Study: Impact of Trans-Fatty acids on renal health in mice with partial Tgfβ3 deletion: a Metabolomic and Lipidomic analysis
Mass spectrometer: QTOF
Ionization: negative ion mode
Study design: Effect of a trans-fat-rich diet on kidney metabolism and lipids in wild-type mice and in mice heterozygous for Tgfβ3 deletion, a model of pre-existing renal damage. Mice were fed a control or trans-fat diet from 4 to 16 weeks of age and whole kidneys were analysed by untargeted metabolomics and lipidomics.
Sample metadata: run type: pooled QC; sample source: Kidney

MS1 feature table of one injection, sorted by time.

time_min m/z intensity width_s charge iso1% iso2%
22.51 166.923 1.0e3 8 - - -
22.52 144.992 2.6e3 116 - - -
22.52 453.788 1.4e3 125 - - -
22.52 646.972 1.0e3 13 - - -
22.52 200.986 9.7e2 6 - - -
22.52 480.814 9.6e2 37 - - -
22.54 339.875 1.4e3 169 - - -
22.54 181.992 1.3e3 78 - - -
22.54 270.978 1.3e3 37 - - -
22.54 511.822 1.2e3 266 - - -
22.54 321.893 9.6e2 7 - - -
22.56 170.988 1.9e3 99 - - -
22.56 576.973 1.2e3 87 - - -
22.56 560.978 1.2e3 64 - - -
22.56 233.946 1.1e3 9 - - -
22.57 104.996 1.4e3 29 - - -
22.57 460.989 1.2e3 71 - - -
22.57 344.862 1.1e3 28 - - -
22.57 1176.161 9.8e2 15 - - -
22.59 336.864 3.2e3 22 - - -
22.59 818.068 9.8e2 22 - - -
22.61 324.889 1.9e3 51 - - -
22.61 305.863 1.9e3 174 - - -
22.61 191.931 1.7e3 161 - - -
22.61 229.917 1.1e3 23 - - -
22.61 324.995 1.0e3 17 - - -
22.62 244.985 2.8e3 90 - - -
22.62 308.860 1.7e3 680 - - -
22.62 217.952 1.0e3 10 - - -
22.64 263.866 3.5e3 682 - - -
22.64 150.961 1.1e3 40 - - -
22.64 404.977 1.1e3 57 - - -
22.64 171.875 1.1e3 82 - - -
22.64 221.024 1.0e3 46 - - -
22.67 550.800 1.1e3 61 - - -
22.67 484.831 9.6e2 7 - - -
22.69 610.974 1.1e3 64 - - -
22.71 281.986 3.8e3 141 - - -
22.71 233.941 1.2e3 11 - - -
22.71 608.806 1.1e3 81 - - -
22.71 236.928 1.1e3 43 - - -
22.71 335.862 1.1e3 37 - - -
22.72 444.973 3.7e3 101 - - -
22.72 626.970 1.3e3 111 - - -
22.74 123.878 1.2e3 25 - - -
22.74 1348.225 1.1e3 95 - - -
22.74 174.997 1.1e3 81 - - -
22.74 205.986 9.7e2 9 - - -
22.76 208.984 1.9e3 72 - - -
22.76 512.972 1.6e3 110 - - -
22.76 660.972 1.0e3 40 - - -
22.76 321.893 1.0e3 13 - - -
22.77 794.621 2.9e3 11 1 66 -
22.77 676.966 1.5e3 85 - - -
22.77 762.953 1.2e3 305 - - -
22.77 424.984 1.0e3 30 - - -
22.77 151.894 1.0e3 30 - - -
22.77 365.888 9.6e2 22 - - -
22.79 100.953 3.6e3 43 - - -
22.79 600.970 2.2e3 99 - - -
22.79 550.973 2.0e3 78 - - -
22.79 612.965 1.7e3 90 - - -
22.79 304.983 1.3e3 69 - - -
22.79 354.980 1.2e3 83 - - -
22.81 218.985 1.6e3 138 - - -
22.81 462.977 1.4e3 91 - - -
22.81 510.981 1.3e3 63 - - -
22.81 624.962 1.1e3 74 - - -
22.81 574.970 1.1e3 21 - - -
22.81 812.946 1.0e3 33 - - -
22.82 278.987 3.3e3 115 - - -
22.82 310.860 1.2e3 94 - - -
22.82 97.946 1.2e3 45 - - -
22.82 592.835 1.1e3 65 - - -
22.82 474.980 1.0e3 41 - - -
22.84 394.976 3.0e3 93 - - -
22.84 168.990 2.7e3 121 - - -
22.84 662.962 1.8e3 109 - - -
22.84 344.979 1.6e3 102 - - -
22.84 523.778 1.3e3 306 - - -
22.86 378.981 1.7e3 123 - - -
22.86 545.970 1.2e3 116 - - -
22.87 650.966 2.3e3 104 - - -
22.87 562.969 1.7e3 94 - - -
22.87 392.883 1.1e3 45 - - -
22.87 1338.198 1.0e3 10 - - -
22.89 1332.227 9.7e2 47 - - -
22.91 674.957 1.4e3 110 - - -
22.92 148.950 9.8e2 42 - - -
22.94 336.865 2.7e3 17 - - -
22.94 172.991 2.1e3 167 - - -
22.94 219.966 1.9e3 70 - - -
22.94 188.947 1.7e3 10 - - -
22.94 258.982 1.6e3 128 - - -
22.97 228.990 3.7e3 148 - - -
22.99 90.905 3.2e3 715 - - -
22.99 695.959 3.1e3 122 - - -
22.99 231.989 3.0e3 116 - - -
22.99 712.958 1.5e3 349 - - -
22.99 200.987 1.2e3 51 - - -
22.99 144.923 9.8e2 40 - - -
22.99 556.815 9.7e2 15 - - -
23.01 726.962 1.5e3 221 - - -
23.02 681.960 2.4e3 200 - - -
23.04 113.942 9.9e2 24 - - -
23.04 372.974 9.9e2 42 - - -
23.06 236.948 1.2e3 42 - - -
23.06 1346.225 1.0e3 63 1 99 -
23.07 494.874 9.6e2 34 - - -
23.11 596.007 1.2e3 70 - - -
23.11 246.935 1.0e3 14 - - -
23.12 188.947 2.0e3 30 - - -
23.12 353.857 1.4e3 140 - - -
23.12 219.951 1.3e3 25 - - -
23.12 321.898 1.2e3 18 - - -
23.12 344.864 9.9e2 34 - - -
23.16 100.953 3.7e3 8 - - -
23.16 521.991 1.1e3 72 - - -
23.17 742.954 1.0e3 10 - - -
23.17 254.987 1.0e3 12 - - -
23.19 412.998 1.1e3 26 - - -
23.21 295.992 1.6e3 29 - - -
23.21 178.978 1.4e3 80 - - -
23.21 301.932 1.3e3 35 - - -
23.21 267.934 1.0e3 89 - - -
23.22 618.783 1.0e3 150 - - -
23.27 191.931 1.8e3 58 - - -
23.27 340.204 1.0e3 45 - - -
23.27 756.956 1.0e3 84 - - -
23.31 233.945 1.1e3 56 - - -
23.34 188.933 1.9e3 42 - - -
23.34 776.959 1.2e3 315 - - -
23.36 308.906 1.0e3 16 - - -
23.36 582.879 9.8e2 66 - - -
23.37 118.944 1.8e3 190 - - -
23.37 219.951 1.4e3 15 - - -
23.37 61.989 1.3e3 96 - - -
23.37 181.927 1.1e3 38 - - -
23.41 342.850 1.1e3 76 - - -
23.42 724.952 1.4e3 341 - - -
23.42 258.982 9.8e2 46 - - -
23.46 374.955 1.6e3 71 - - -
23.46 162.933 1.1e3 44 - - -
23.47 129.976 1.8e3 406 - - -
23.47 296.991 1.0e3 33 - - -
23.49 151.894 1.1e3 49 - - -
23.49 147.893 1.1e3 104 - - -
23.51 336.876 1.6e3 10 - - -
23.51 295.989 1.2e3 37 - - -
23.51 260.915 1.0e3 13 - - -
23.54 598.850 1.3e3 358 - - -
23.56 221.024 1.1e3 15 - - -
23.56 301.932 1.0e3 38 - - -
23.57 321.894 1.2e3 36 - - -
23.57 878.087 9.7e2 70 1 69 -
23.59 336.864 2.4e3 15 - - -
23.61 351.906 9.7e2 35 - - -
23.62 439.888 1.1e3 156 - - -
23.64 478.824 1.0e3 9 - - -
23.66 806.975 1.0e3 72 - - -
23.67 188.933 2.3e3 10 - - -
23.67 188.946 1.8e3 10 - - -
23.67 344.862 1.1e3 82 - - -
23.69 290.934 1.1e3 15 - - -
23.69 196.920 1.1e3 65 - - -
23.71 256.933 1.0e3 79 - - -
23.72 336.877 1.7e3 10 - - -
23.74 774.948 1.5e3 288 - - -
23.74 376.928 1.1e3 70 - - -
23.81 56.943 1.1e3 18 - - -
23.81 257.919 1.0e3 26 - - -
23.81 221.025 1.0e3 11 - - -
23.81 888.115 1.0e3 47 - - -
23.86 336.860 2.2e3 38 - - -
23.86 248.884 1.2e3 25 - - -
23.86 806.066 1.1e3 45 - - -
23.87 341.109 1.5e3 703 - - -
23.89 324.888 2.0e3 73 - - -
23.89 418.847 1.1e3 67 - - -
23.91 188.947 1.9e3 8 - - -
23.91 520.909 1.3e3 347 - - -
23.94 116.986 1.2e3 41 - - -
23.94 304.983 1.0e3 15 - - -
23.96 624.798 9.9e2 57 - - -
23.99 393.894 9.8e2 62 - - -
24.02 295.990 1.2e3 54 - - -
24.02 236.947 1.1e3 124 - - -
24.02 175.910 1.0e3 22 - - -
24.02 250.982 1.0e3 60 - - -
24.04 236.928 1.3e3 167 - - -
24.06 367.903 1.0e3 72 - - -
24.06 478.823 1.0e3 213 - - -
24.07 474.192 1.1e3 32 - - -
24.07 239.947 1.0e3 7 - - -
24.09 116.986 1.3e3 11 - - -
24.11 305.862 1.6e3 36 - - -
24.11 750.959 1.6e3 354 - - -
24.14 303.882 1.1e3 45 - - -
24.14 392.886 1.0e3 27 - - -
24.14 290.934 9.8e2 27 - - -
24.16 342.851 1.1e3 60 - - -
24.16 224.907 9.8e2 28 - - -
24.17 275.905 2.0e3 402 - - -
24.19 276.899 1.2e3 38 - - -
24.21 445.832 1.1e3 30 - - -
24.22 178.978 1.1e3 6 - - -
24.24 225.897 1.1e3 74 - - -
24.24 250.145 1.1e3 44 - - -
24.27 144.922 1.2e3 79 - - -
24.27 184.920 1.0e3 76 - - -
24.29 128.932 1.5e3 556 - - -
24.29 184.889 9.8e2 13 - - -
24.31 248.937 1.0e3 59 - - -
24.31 728.807 1.0e3 21 - - -
24.36 305.866 1.7e3 14 - - -
24.36 850.946 9.6e2 6 - - -
24.37 257.919 1.0e3 64 - - -
24.39 681.057 1.0e3 21 - - -
24.42 458.862 1.1e3 189 - - -
24.42 390.875 1.0e3 71 - - -
24.42 88.934 9.8e2 32 - - -
24.44 344.978 1.2e3 18 - - -
24.44 225.914 1.0e3 25 - - -
24.46 188.947 2.3e3 38 - - -
24.46 514.891 1.3e3 317 - - -
24.47 308.906 1.0e3 162 - - -
24.49 339.875 1.1e3 57 - - -
24.51 188.941 2.2e3 23 - - -
24.51 305.914 1.0e3 51 - - -
24.52 731.956 1.9e3 298 - - -
24.52 666.836 1.1e3 102 - - -
24.52 812.949 9.7e2 19 - - -
24.54 143.940 1.6e3 29 - - -
24.54 303.861 1.4e3 315 - - -
24.54 354.979 9.9e2 83 - - -
24.56 294.953 1.7e3 699 - - -
24.56 191.001 1.3e3 197 - - -
24.56 392.885 1.1e3 42 - - -
24.56 556.813 9.6e2 22 - - -
24.57 269.131 1.2e3 75 - - -
24.59 143.936 1.2e3 6 - - -
24.59 148.951 1.2e3 19 - - -
24.59 57.961 1.2e3 44 - - -
24.59 233.945 9.8e2 15 - - -
24.61 462.976 9.6e2 14 - - -
24.64 351.906 1.1e3 39 - - -
24.66 411.880 1.0e3 52 - - -
24.71 98.939 1.8e3 356 - - -
24.71 362.943 1.6e3 654 - - -
24.71 143.938 1.4e3 6 - - -
24.71 178.911 1.2e3 80 - - -
24.72 453.788 1.1e3 49 - - -
24.74 57.961 1.0e3 5 - - -
24.76 219.951 1.6e3 53 - - -
24.76 328.956 1.3e3 9 - - -
24.76 94.995 1.0e3 21 - - -
24.77 254.935 1.7e3 16 - - -
24.77 229.917 1.3e3 9 - - -
24.77 221.025 1.2e3 12 - - -
24.77 321.894 1.2e3 74 - - -
24.77 604.798 9.7e2 50 - - -
24.79 339.875 1.1e3 17 - - -
24.79 267.934 1.0e3 40 - - -
24.79 224.907 1.0e3 34 - - -
24.79 806.970 9.8e2 25 - - -
24.81 188.933 1.9e3 8 - - -
24.81 618.783 1.2e3 83 - - -
24.81 248.937 1.0e3 85 - - -
24.82 225.897 1.1e3 28 - - -
24.82 526.847 1.0e3 13 - - -
24.84 100.953 3.8e3 25 - - -
24.84 129.867 2.8e3 471 - - -
24.84 476.826 1.0e3 8 - - -
24.87 795.952 2.8e3 318 1 29 -
24.87 110.979 2.3e3 276 - - -
24.89 624.799 1.0e3 69 - - -
24.89 250.941 1.0e3 27 - - -
24.91 336.859 2.5e3 11 - - -
24.91 188.947 2.0e3 8 - - -
24.91 404.977 9.7e2 5 - - -
24.92 336.863 2.8e3 114 - - -
24.92 97.946 1.3e3 264 - - -
24.92 148.950 1.1e3 21 - - -
24.92 56.964 1.0e3 19 - - -
24.92 404.856 9.8e2 38 - - -
24.94 336.877 1.8e3 11 - - -
24.94 269.131 1.3e3 152 - - -
24.94 250.145 1.2e3 33 - - -
24.94 201.895 1.0e3 29 - - -
24.94 392.881 1.0e3 8 - - -
24.94 576.861 1.0e3 103 - - -
24.94 88.934 9.6e2 83 - - -
24.97 342.851 1.2e3 71 - - -
24.97 221.025 1.1e3 28 - - -
24.99 754.075 1.1e3 10 - - -
25.01 306.911 1.7e3 339 - - -
25.01 310.963 1.2e3 74 - - -
25.02 295.988 1.1e3 18 - - -
25.04 254.935 1.4e3 12 - - -
25.06 151.893 9.9e2 20 - - -
25.07 373.954 2.7e3 12 - - -
25.07 328.955 1.1e3 9 - - -
25.09 305.863 1.9e3 39 - - -
25.09 781.953 1.4e3 566 - - -
25.09 375.951 1.2e3 9 - - -
25.09 678.799 1.0e3 6 - - -
25.11 188.933 2.1e3 18 - - -
25.11 225.897 1.0e3 4 - - -
25.11 814.098 1.0e3 12 - - -
25.12 226.966 2.7e3 732 - - -
25.12 874.941 1.0e3 257 - - -
25.12 626.969 1.0e3 65 - - -
25.14 452.921 1.3e3 441 - - -
25.14 172.909 1.1e3 59 - - -
25.14 484.827 9.8e2 14 - - -
25.16 160.842 3.1e3 470 - - -
25.16 666.836 1.0e3 55 - - -
25.16 367.900 9.9e2 25 - - -
25.19 310.931 3.0e3 590 - - -
25.19 188.947 1.8e3 18 - - -
25.19 147.011 1.5e3 118 - - -
25.19 974.933 1.1e3 128 - - -
25.21 324.886 1.8e3 14 - - -
25.21 742.954 1.4e3 255 - - -
25.21 260.916 1.3e3 145 - - -
25.21 950.945 1.2e3 246 - - -
25.24 148.953 1.1e3 16 - - -
25.24 676.966 1.0e3 106 - - -
25.24 205.985 9.8e2 13 - - -
25.26 114.949 2.3e3 703 - - -
25.26 392.884 1.2e3 54 - - -
25.26 390.875 1.1e3 59 - - -
25.26 305.877 1.1e3 12 - - -
25.26 351.905 9.8e2 14 - - -
25.26 602.795 9.8e2 61 - - -
25.26 812.948 9.7e2 55 - - -
25.27 378.918 2.6e3 488 - - -
25.29 248.884 1.3e3 87 - - -
25.29 474.192 1.1e3 146 - - -
25.31 254.931 1.0e3 13 - - -
25.32 880.943 3.5e3 677 - - -
25.32 246.936 1.2e3 176 - - -
25.34 147.893 1.3e3 158 - - -
25.34 1045.935 1.1e3 418 - - -
25.36 738.951 1.1e3 261 - - -
25.37 680.057 9.6e2 23 - - -
25.41 344.979 1.2e3 124 - - -
25.41 144.870 9.8e2 73 - - -
25.42 606.038 1.3e3 12 - - -
25.42 57.961 1.2e3 52 - - -
25.42 618.787 1.0e3 5 - - -
25.44 294.992 2.2e3 30 - - -
25.44 556.813 1.1e3 94 - - -
25.46 373.953 2.3e3 10 - - -
25.46 476.830 1.5e3 380 - - -
25.46 276.899 1.4e3 33 - - -
25.47 254.934 1.7e3 12 - - -
25.47 184.920 1.2e3 39 - - -
25.47 304.983 1.1e3 189 - - -
25.47 124.934 1.1e3 48 - - -
25.47 328.955 1.1e3 9 - - -
25.47 582.879 9.9e2 136 - - -
25.47 172.909 9.6e2 15 - - -
25.51 266.151 1.2e3 226 - - -
25.51 144.922 9.9e2 52 - - -
25.52 170.911 1.9e3 29 - - -
25.52 233.945 1.5e3 30 - - -
25.52 393.172 1.4e3 708 - - -
25.52 310.859 1.3e3 173 - - -
25.54 154.991 1.3e3 128 - - -
25.54 542.823 1.3e3 271 - - -
25.57 116.986 1.5e3 101 - - -
25.57 398.883 1.3e3 214 - - -
25.57 850.951 1.1e3 400 - - -
25.57 258.982 1.1e3 83 - - -
25.57 367.903 1.1e3 29 - - -
25.57 728.806 1.0e3 141 - - -
25.59 219.951 1.8e3 35 - - -
25.61 94.995 1.0e3 32 - - -
25.62 446.905 1.4e3 614 - - -
25.62 900.949 1.3e3 412 - - -
25.62 340.204 1.2e3 67 - - -
25.62 205.986 1.0e3 8 - - -
25.62 325.904 1.0e3 58 - - -
25.64 171.875 1.0e3 186 - - -
25.64 200.986 1.0e3 18 - - -
25.66 845.948 2.3e3 533 - - -
25.66 473.284 1.5e3 265 - - -
25.66 824.944 1.2e3 318 - - -
25.66 374.985 1.0e3 16 - - -
25.67 576.860 9.6e2 23 - - -
25.69 418.846 1.1e3 91 - - -
25.71 148.947 1.1e3 15 - - -
25.72 172.909 1.1e3 14 - - -
25.74 276.900 1.1e3 12 - - -
25.74 190.887 1.0e3 13 - - -
25.74 390.905 9.9e2 33 - - -
25.76 57.951 3.2e3 510 - - -
25.76 151.895 9.6e2 24 - - -
25.77 305.864 1.5e3 8 - - -
